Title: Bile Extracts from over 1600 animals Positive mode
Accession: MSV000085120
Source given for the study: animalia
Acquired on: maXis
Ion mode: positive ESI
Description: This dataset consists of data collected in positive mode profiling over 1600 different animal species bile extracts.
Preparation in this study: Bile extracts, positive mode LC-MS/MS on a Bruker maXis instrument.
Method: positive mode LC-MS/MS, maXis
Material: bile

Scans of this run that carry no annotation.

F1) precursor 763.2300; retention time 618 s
strong (>30%): 237.0780 763.2342
medium (5-30%): 226.9518 238.0836 239.0733
weak (<5%): 167.0596 181.0753 184.0650 223.0668 238.0422 239.0408 240.0933 266.9893 301.0558 345.9791 362.0316 431.0855 692.1678

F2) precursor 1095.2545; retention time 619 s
strong (>30%): 541.1207 1093.2598 1095.2672
medium (5-30%): 433.0790 467.0713 467.0992 507.0920 508.0749 542.1174 543.1141 615.1447 616.1134 617.1346 1092.3204 1093.1193
weak (<5%): 118.0880 124.0910 239.1012 371.0926 468.1005 469.0888 507.0218 509.0025 509.0908 542.0320 543.0056 544.1176 581.1064 582.1059 583.0813 689.1720 930.2541 1008.2151 1091.2026 1091.2762 1092.2271

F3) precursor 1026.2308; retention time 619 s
strong (>30%): 467.1058 541.1167 542.1183 1022.2199 1023.2283 1024.2179
medium (5-30%): 225.0426 226.9534 239.0868 359.0314 360.0518 433.0652 468.1047 469.0937 507.0887 508.0878 509.0918 543.1192 544.1218 581.1142 582.1035 615.1398 616.1411 617.1379 689.1317 1023.0654 1026.2163
weak (<5%): 211.0223 299.0591 355.0685 434.0607 545.1162 583.0720 618.1115 690.1619 1023.0099

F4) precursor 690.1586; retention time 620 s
strong (>30%): 690.1552
medium (5-30%): 167.0583 225.0425 239.0936 240.0972 360.0266 361.0250 362.0245
weak (<5%): 158.9622 169.0605 216.9239 226.0421 226.9533 227.0227 228.0415 241.0955 242.0908 285.0180 286.0097 289.0126 299.0637 302.0654 340.9966 356.0682 357.0482 358.0617 359.0234 359.0772 363.0021 363.0255 420.9730 429.0807 430.0912 431.0847 432.0886 433.0638

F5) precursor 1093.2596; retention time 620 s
strong (>30%): 1093.2681
medium (5-30%): 226.9533 467.0918 508.0977 541.1191 542.1153 543.1202 615.1125 1005.2550 1091.2955
weak (<5%): 239.0789 299.0819 355.0700 359.0604 371.1005 373.0882 429.0860 432.0814 433.0728 468.0869 469.1047 470.0934 507.0618 541.0197 544.1067 582.0649 582.1127 583.0928 603.0925 616.0952 616.1463 1004.2666 1006.2427 1025.2753 1090.1896 1091.1584

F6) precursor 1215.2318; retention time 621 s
strong (>30%): 1213.2333 1215.2261
medium (5-30%): 226.9530 467.0921 541.1177 1007.2471 1213.0417 1213.0873
weak (<5%): 134.9474 158.9606 226.9310 362.9173 372.1060 468.1032 498.8938 509.0875 542.1261 543.1221 565.0756 699.0341 921.0906 1006.2271 1008.2565 1011.1400 1212.1536 1212.2338 1212.9650

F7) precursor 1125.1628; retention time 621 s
strong (>30%): 1123.1863 1125.1744
medium (5-30%): 226.9559 239.0975 541.1180 1003.2405 1122.9614 1123.0096
weak (<5%): 531.4832 990.1755 1003.1462 1004.2686 1005.2479 1063.2236 1065.2014 1121.2047 1122.2610

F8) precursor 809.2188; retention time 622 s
strong (>30%): 237.0786 239.0783 809.2207
medium (5-30%): 238.0811
weak (<5%): 181.0750 223.0557 237.0263 239.0179 240.0754 256.0910 311.0754 311.1070 312.1006 313.0991 355.0703 361.0224 461.2939 807.2294

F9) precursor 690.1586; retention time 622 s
strong (>30%): 690.1603
medium (5-30%): 227.0392 239.0951 359.0287 360.0289 361.0160 362.0244
weak (<5%): 149.0444 167.0395 167.0591 168.0600 216.9206 224.0631 225.0486 226.0427 226.9499 227.0055 229.0413 240.0911 241.0899 242.0922 299.0618 301.0615 343.0115 355.0130 355.0599 356.0580 357.0595 358.0713 359.0611 421.9836 430.0803 431.0870 432.0890 443.0255 686.4375

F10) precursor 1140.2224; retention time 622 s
strong (>30%): 1003.2473 1004.2504 1005.2479 1006.2449 1007.2466 1140.2146
medium (5-30%): 507.0927 541.1165 542.1261 543.1180 615.1379 1005.1108 1007.1041 1007.1559 1008.2568 1137.2974 1138.2510 1138.3051
weak (<5%): 226.9452 420.3077 430.9236 431.1148 433.0429 467.1032 509.0103 616.1300 617.1030 999.1276 1002.9722 1003.0502 1004.9871 1008.1435 1009.2182 1136.1825 1137.1080 1138.0145

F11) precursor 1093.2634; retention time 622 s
strong (>30%): 1093.2654
medium (5-30%): 135.0224 226.9527 237.0652 467.0969 541.1128 542.1136 543.1096 615.1332 1091.2220 1091.2936
weak (<5%): 167.0584 223.0647 241.0735 355.0730 359.0477 371.0947 372.0922 373.0473 377.0800 420.9901 429.0836 433.0811 434.0708 530.0740 544.1398 581.1154 584.1239 616.1353 618.1425 640.1162 692.1768 1006.2649 1027.1346 1090.3020 1091.1554

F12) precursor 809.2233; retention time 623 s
strong (>30%): 237.0811 238.0805 809.2241
medium (5-30%): 223.0667 237.0257 238.0460 239.0791 240.0749 241.0852 311.0948
weak (<5%): 167.0630 237.9763 312.0339 312.0683 336.9362 741.5181 806.6241 807.1902

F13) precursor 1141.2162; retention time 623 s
strong (>30%): 1003.2484 1004.2441 1005.2491 1006.2493 1139.2214 1141.2046
medium (5-30%): 226.9532 467.1096 507.0982 541.1158 542.1193 581.0816 1007.2341 1008.2437 1137.2870 1138.1836 1138.2375 1138.2936 1139.0460
weak (<5%): 285.0482 299.0510 362.9297 507.0686 508.0775 509.0953 543.1281 616.1489 617.1395 921.1182 1003.0002 1004.0374 1004.6943 1005.0250 1008.0930 1137.2100 1138.0863

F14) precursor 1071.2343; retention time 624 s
strong (>30%): 507.0832 541.1220 542.1223 543.1141 1003.2493 1004.2559 1005.2570 1067.2019 1068.1997 1069.2059
medium (5-30%): 135.0217 285.0412 433.0721 467.0575 467.1013 468.0893 469.1008 508.0737 509.0959 544.1172 581.1064 582.1065 583.1031 615.1472 616.1343 617.1428 690.1646 1004.0731 1004.1398 1006.2548 1007.2508 1008.2535 1066.2141 1067.0048 1068.0189
weak (<5%): 1005.0959

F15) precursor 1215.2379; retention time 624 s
strong (>30%): 1213.2523 1215.2306
medium (5-30%): 226.9382 285.0543 362.9345 541.1247 543.1306 544.1412 921.1284 1007.2431 1033.1534 1035.1660 1101.1566 1102.1724 1103.1141 1103.1807 1213.0692
weak (<5%): 123.1232 285.0189 334.9519 497.9865 542.1575 600.8793 685.0031 809.0224 899.1097 1004.2838 1009.2054 1036.1436 1104.1151 1170.1158 1212.1426 1212.2831 1212.9264

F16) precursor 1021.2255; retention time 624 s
strong (>30%): 541.1262 1019.2401 1021.2230
medium (5-30%): 167.0514 226.9496 239.0904 239.1128 285.0005 285.0439 299.0583 301.0511 355.0655 356.0674 359.0272 433.0483 434.0824 467.0935 491.0582 507.0813 542.0385 542.1187 581.0958 615.1520 684.6536 739.9648 763.1510 763.1902 932.1913 939.6774 1017.2559 1018.1788 1018.2441 1019.0463
weak (<5%): 211.0108 270.9572 347.0247

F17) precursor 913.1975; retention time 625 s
strong (>30%): 913.2000
medium (5-30%): 226.9492 355.0735 356.0646 357.0640 360.0353
weak (<5%): 158.9458 221.0751 226.0384 230.9975 239.0983 284.9843 286.0045 286.9864 299.0571 300.0548 300.0764 301.0527 357.0181 359.0165 359.8885 359.9913 361.0074 361.0311 371.1377 372.0806 373.0692 374.0784 375.0640 378.0444 430.0795 431.0916 433.0907 447.1193 855.2385 911.2339

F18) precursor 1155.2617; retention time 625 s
strong (>30%): 1153.2611 1155.2483
medium (5-30%): 135.0068 226.9473 541.1199 542.1076 676.1099 1109.1953 1150.2561 1151.2567
weak (<5%): 132.1004 221.0931 285.0411 336.9322 373.0932 433.0801 468.0839 468.1082 503.1107 508.0805 509.0969 543.1083 567.0568 581.1199 615.1384 639.0914 642.9315 677.1287 713.1312 923.0447 926.1306 1002.1320 1017.2662 1019.2776 1087.1633 1152.2697

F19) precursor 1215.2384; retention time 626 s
strong (>30%): 1213.2246 1215.2349
medium (5-30%): 135.0207 223.0662 226.9497 285.0091 541.1179 735.1057 922.1097 1007.2345 1033.1398 1034.1045 1034.1727 1035.1421 1036.1726 1037.1600 1038.1982 1101.2004 1102.1429 1103.1421 1212.2767 1212.9137 1213.0154 1213.1149
weak (<5%): 285.0414 302.0446 542.1288 592.9933 913.1702 921.1378 993.1525 1035.0839 1212.2346

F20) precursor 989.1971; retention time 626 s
strong (>30%): 989.1936
weak (<5%): 149.0469 167.0506 239.0938 240.0998 299.0511 300.0652 355.0761 359.0319 402.0785 419.0507 460.9361 541.1317 596.9241 597.9492 682.9807 685.0282 774.0963 853.0784 853.2369 854.1860 854.2424 855.1245 855.2250 856.2341 857.2269 917.1437 917.2077 918.2112 919.1801 985.1800 985.2684 986.2442 987.1964 987.2574 987.3229

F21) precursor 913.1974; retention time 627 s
strong (>30%): 913.2008
medium (5-30%): 299.0604 355.0686 356.0636 359.0244
weak (<5%): 149.0423 167.0593 223.0650 224.0646 225.0551 226.0425 226.9523 239.0893 283.0548 284.9974 285.0197 286.9784 287.0046 298.0864 300.0610 301.0578 357.0642 358.0662 359.0696 360.0320 361.0273 371.1041 372.0912 373.0958 374.0992 375.0731 429.0861 430.0587 430.0927 853.2314 911.2648

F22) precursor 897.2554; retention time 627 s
strong (>30%): 897.2562
medium (5-30%): 299.0600 355.0695 356.0721 357.0666
weak (<5%): 167.0553 168.0596 223.0647 224.0754 225.0434 226.9428 239.1005 240.1010 285.0118 285.9964 298.0771 299.0247 300.0661 301.0561 302.0601 303.0051 303.0286 358.0580 359.0333 360.0367 361.0304 371.0989 373.1046 374.0853 415.0351 429.0614 430.0857 431.0857 432.0850 446.1087 491.0351

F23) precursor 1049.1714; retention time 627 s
strong (>30%): 913.1960 914.1521 914.2039 915.1910 1049.1694
medium (5-30%): 176.0657 226.9560 239.0936 241.0782 284.9804 299.0647 327.0805 359.0315 422.9952 535.9945 541.1240 596.9175 897.2596 898.2521 899.2764 900.2255 914.0777 916.1333 916.2088 917.1953 989.1358 1046.1797 1046.2809 1047.2139 1047.2834
weak (<5%): 167.0638 225.0510 294.9355 484.9378 900.3214 991.2303

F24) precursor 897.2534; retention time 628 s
strong (>30%): 897.2554
medium (5-30%): 355.0670 357.0694
weak (<5%): 167.0573 168.0626 223.0664 224.0608 225.0415 227.0416 239.0936 240.0943 285.0107 286.0049 299.0631 300.0603 301.0572 304.0205 344.9778 356.0666 358.0678 359.0267 360.0247 361.0236 362.0375 371.1035 372.0956 373.0939 374.0788 375.0771 415.0392 416.0424 429.0901 430.0834 431.0879 445.1220 447.1179

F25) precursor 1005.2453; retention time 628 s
strong (>30%): 1003.2467 1005.2389
medium (5-30%): 132.1023
weak (<5%): 167.0610 226.9555 239.0996 299.0603 355.0593 855.2268 897.2652 898.2589 1001.1866 1001.2267 1002.1376 1002.2217 1002.9272 1003.0053

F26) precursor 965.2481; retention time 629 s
strong (>30%): 401.1006 475.1196 541.1195 897.2563 898.2571 899.2562 900.2573
medium (5-30%): 167.0542 239.0986 299.0612 327.0829 355.0536 402.1043 403.1028 467.0998 468.1048 469.0988 476.1269 477.1146 542.1154 543.1176 544.1287 615.0847 615.1394 616.1360 617.1399 901.2405
weak (<5%): 225.0408 253.0676 328.0830 359.0258 442.1343 898.9839 899.0615 900.1000 902.2438

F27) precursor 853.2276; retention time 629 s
strong (>30%): 853.2310
medium (5-30%): 285.0011 299.0602 355.0698 356.0740 359.0270 360.0330
weak (<5%): 223.0635 225.0456 226.0498 226.9545 241.0831 286.0116 287.0012 288.0149 300.0642 301.0497 303.0261 305.0236 306.0225 341.9895 356.0151 357.0615 358.0697 361.0294 361.9894 372.0642 372.1047 373.0442 373.0987 415.0363 419.0222 430.0959 431.0906 447.1111 851.1840

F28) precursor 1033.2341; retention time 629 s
strong (>30%): 897.2557 898.2549 899.2549
medium (5-30%): 900.2530 901.2527
weak (<5%): 162.9963 218.9119 225.0484 226.9509 401.0991 402.1033 468.0968 475.1275 476.1111 541.1080 542.1340 543.1099 544.1033 612.9357 896.7371 896.9131 896.9869 897.0721 898.0203 898.9828 901.1248 902.2510 1031.2632 1033.2220

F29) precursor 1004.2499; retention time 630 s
strong (>30%): 1004.2486
medium (5-30%): 132.1051 944.2381
weak (<5%): 167.0526 223.0636 225.0447 226.9406 239.0960 240.0948 299.0268 299.0586 299.9874 301.0504 355.0745 356.0602 357.0131 357.0692 359.0304 361.0252 415.0350 418.9530 429.0777 897.2625 932.2405 943.2482 944.1615 945.1912 945.2512 946.2350 947.2212 947.2698 1000.2646 1001.2292 1001.2687 1002.1780 1002.2255

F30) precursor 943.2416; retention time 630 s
strong (>30%): 943.2440
medium (5-30%): 237.0799 355.0698
weak (<5%): 167.0572 223.0657 225.0397 238.0764 239.0779 241.0891 285.0177 286.0090 297.0778 299.0663 300.0694 301.0642 356.0683 357.0657 358.0764 359.0281 360.0313 361.0279 371.0919 372.0944 373.0902 374.0807 375.0810 415.0292 417.0377 429.0882 430.0889 431.0846 445.1058 446.1206 940.2574 941.1910 941.2709

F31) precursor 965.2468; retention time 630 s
strong (>30%): 401.1020 475.1233 541.1215 897.2595 898.2598 899.2517
medium (5-30%): 167.0583 239.0944 253.0625 299.0567 327.0830 355.0795 359.0354 402.1066 403.1054 467.0958 468.1017 469.1028 476.1244 542.1226 543.1145 544.1108 615.1345 616.1190 617.1237 900.2537 901.2759 962.2156
weak (<5%): 167.0375 179.0528 225.0360 327.0168 477.1262 542.0211 897.1036 902.2597

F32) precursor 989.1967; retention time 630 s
strong (>30%): 989.1935
medium (5-30%): 853.2233 854.2325 855.2172 987.2311
weak (<5%): 118.0866 158.9685 225.0527 226.9443 239.0352 239.0561 299.0416 300.0593 301.0462 327.0811 356.9949 357.0627 361.0277 448.0874 541.1266 687.6066 785.2180 854.1584 856.2471 930.1882 985.2656 986.2382 986.3055 987.1235

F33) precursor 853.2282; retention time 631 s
strong (>30%): 853.2338
medium (5-30%): 223.0600 226.9516 285.0226 301.0625 303.0103 355.0767 356.0833 357.0359 357.0775 358.0530 359.0374 360.0367 851.2311
weak (<5%): 149.0681 158.9638 225.0607 241.0832 287.0143 300.0475 361.0303 362.0050 373.0465 373.1033 376.0868 429.1176 492.0540 719.6097 720.5810 849.1508

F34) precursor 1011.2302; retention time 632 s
strong (>30%): 447.0882 541.1193 943.2436 944.2406 945.2422 946.2398
medium (5-30%): 373.0692 448.0895 449.0835 467.1004 468.0971 521.1085 522.1091 542.1188 543.1164 615.1400 616.1393 617.1428 947.2388 1007.2369 1008.2239 1009.2364
weak (<5%): 151.0150 225.0351 299.0531 374.0756 375.0711 450.0891 469.0986 523.1081 540.9996 544.1184 689.1607 944.0615 945.0104 948.2396

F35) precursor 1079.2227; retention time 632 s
strong (>30%): 943.2401 944.2418 945.2400 946.2388
medium (5-30%): 947.2401
weak (<5%): 447.0872 449.0936 521.1052 541.1212 942.9031 943.9286 944.0140 944.9474 945.0427 948.2363 1075.2424 1076.2439 1077.2305 1077.2682

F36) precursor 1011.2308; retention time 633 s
strong (>30%): 447.0871 541.1197 943.2445 944.2419 945.2421 946.2404
medium (5-30%): 299.0615 373.0716 374.0739 448.0886 449.0876 467.0998 468.1023 521.1088 522.1083 542.1196 543.1173 544.1172 615.1387 616.1403 617.1359 947.2359 948.2369 1007.2307 1008.2304 1009.2023
weak (<5%): 151.0155 225.0362 375.0660 450.0889 469.0981 523.1069 618.1398 689.1635 943.9864 944.0426

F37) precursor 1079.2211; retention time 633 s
strong (>30%): 943.2430 944.2423 945.2417 946.2419
medium (5-30%): 947.2375
weak (<5%): 135.0202 447.0952 448.0867 449.0903 541.1190 542.1158 616.1507 921.1285 922.1077 922.1488 923.1075 943.0366 943.9584 944.7461 944.9742 946.0426 948.2390 1075.1678 1075.2257 1076.2367 1076.3066 1077.2389

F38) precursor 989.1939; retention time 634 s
strong (>30%): 989.1906
medium (5-30%): 167.0531 239.1008 355.0717 357.0593 854.1937 987.2803
weak (<5%): 226.0542 226.9499 237.0728 239.0641 299.0363 299.0648 358.0671 359.0189 373.0786 415.0106 415.0527 441.8607 474.9956 493.0167 594.9466 597.9409 609.0012 684.9926 774.0938 784.4954 853.2244 854.1002 855.1787 855.2327 856.2519 918.2004 986.2856 987.1629 987.2358

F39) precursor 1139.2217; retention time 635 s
strong (>30%): 1139.2264
medium (5-30%): 216.9219 943.2542 944.2437 945.2411 946.2137 1003.1653 1003.2446 1004.2495 1005.2471 1006.1961 1137.1288 1137.2247
weak (<5%): 110.0723 135.0189 167.0573 239.0896 355.0750 447.0979 452.9979 492.0591 535.9813 541.1138 551.0338 682.9775 923.1559 935.1897 937.1671 947.2320 982.1093 1004.1685 1006.1483 1007.1424 1007.2464 1135.1705 1136.2023

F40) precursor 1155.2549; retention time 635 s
strong (>30%): 1153.2583 1155.2648
medium (5-30%): 158.9627 226.9500 285.0302 447.0880 448.0928 467.1055 507.0909 541.1216 542.1014 615.1476 617.1099 639.1202 787.1349 946.2477 947.1815 947.2324 947.2921 948.1688 948.2259 1152.2587 1152.3219
weak (<5%): 128.0833 151.0197 192.0897 299.0489 371.1044 543.0763 641.0849 897.2491 943.2047 944.2316 949.0272 949.2355 1152.1530
